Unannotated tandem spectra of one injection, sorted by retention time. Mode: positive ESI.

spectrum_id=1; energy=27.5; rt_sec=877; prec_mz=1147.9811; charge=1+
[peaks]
81.073(0.185); 91.948(0.321); 91.954(0.441); 149.118(0.243); 196.253(0.269); 471.498(0.278); 563.325(0.247); 617.510(1.000)
//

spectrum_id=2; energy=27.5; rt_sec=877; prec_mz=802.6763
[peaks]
86.097(0.044); 91.951(0.041); 184.074(1.000); 185.077(0.040)
//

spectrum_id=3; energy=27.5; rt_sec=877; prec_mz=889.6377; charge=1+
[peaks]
85.993(0.147); 86.097(0.259); 91.952(0.770); 146.982(0.334); 191.044(0.161); 459.805(0.226); 638.585(1.000); 762.574(0.551)
//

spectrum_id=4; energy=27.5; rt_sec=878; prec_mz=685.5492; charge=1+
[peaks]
56.718(0.225); 73.748(0.239); 91.950(1.000); 106.477(0.256); 168.867(0.290); 451.231(0.320)
//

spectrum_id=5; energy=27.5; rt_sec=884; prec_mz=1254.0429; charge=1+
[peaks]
91.951(0.079); 411.349(0.196); 433.332(0.163); 439.378(0.106); 461.360(0.124); 558.582(0.039); 633.508(1.000); 643.530(0.904);
648.510(0.044); 976.137(0.042)
//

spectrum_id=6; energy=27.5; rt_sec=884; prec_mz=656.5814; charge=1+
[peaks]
56.982(0.266); 91.954(1.000); 93.965(0.243); 95.874(0.273)
//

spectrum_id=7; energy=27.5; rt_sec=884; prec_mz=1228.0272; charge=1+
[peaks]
91.952(1.000); 196.971(0.240); 296.010(0.215); 617.507(0.341); 633.506(0.821); 652.605(0.322); 656.102(0.238)
//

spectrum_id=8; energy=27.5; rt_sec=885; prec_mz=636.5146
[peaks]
75.049(0.205); 75.282(0.250); 91.953(1.000); 92.381(0.230); 120.549(0.285); 152.757(0.272); 185.385(0.269); 265.507(0.249);
291.609(0.257); 636.517(0.967)
//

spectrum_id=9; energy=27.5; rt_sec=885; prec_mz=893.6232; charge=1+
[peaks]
86.097(0.275); 91.951(0.260); 146.983(0.156); 184.074(0.418); 382.457(0.073); 652.603(1.000); 745.151(0.087); 776.594(0.546);
825.554(0.154); 835.663(0.113)
//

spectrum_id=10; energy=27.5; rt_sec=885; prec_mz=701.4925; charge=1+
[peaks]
72.097(0.286); 91.951(1.000); 229.282(0.339); 291.837(0.282); 306.995(0.302)
//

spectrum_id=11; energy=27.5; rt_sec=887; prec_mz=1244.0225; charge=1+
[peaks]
86.097(0.128); 91.952(0.135); 411.346(0.148); 433.329(0.155); 633.509(1.000); 652.603(0.304); 653.606(0.444); 654.611(0.177);
776.595(0.173); 777.602(0.216)
//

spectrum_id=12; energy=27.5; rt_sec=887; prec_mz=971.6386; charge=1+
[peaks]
86.097(0.195); 91.952(0.115); 146.983(0.122); 397.347(0.028); 551.448(0.027); 637.478(0.034); 652.602(1.000); 776.595(0.617);
835.666(0.132); 878.508(0.028)
//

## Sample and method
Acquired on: Thermo Q Exactive Orbitrap
Study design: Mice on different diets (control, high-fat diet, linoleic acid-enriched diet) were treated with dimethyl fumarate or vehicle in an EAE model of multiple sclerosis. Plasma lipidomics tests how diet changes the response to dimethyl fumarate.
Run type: pooled QC
This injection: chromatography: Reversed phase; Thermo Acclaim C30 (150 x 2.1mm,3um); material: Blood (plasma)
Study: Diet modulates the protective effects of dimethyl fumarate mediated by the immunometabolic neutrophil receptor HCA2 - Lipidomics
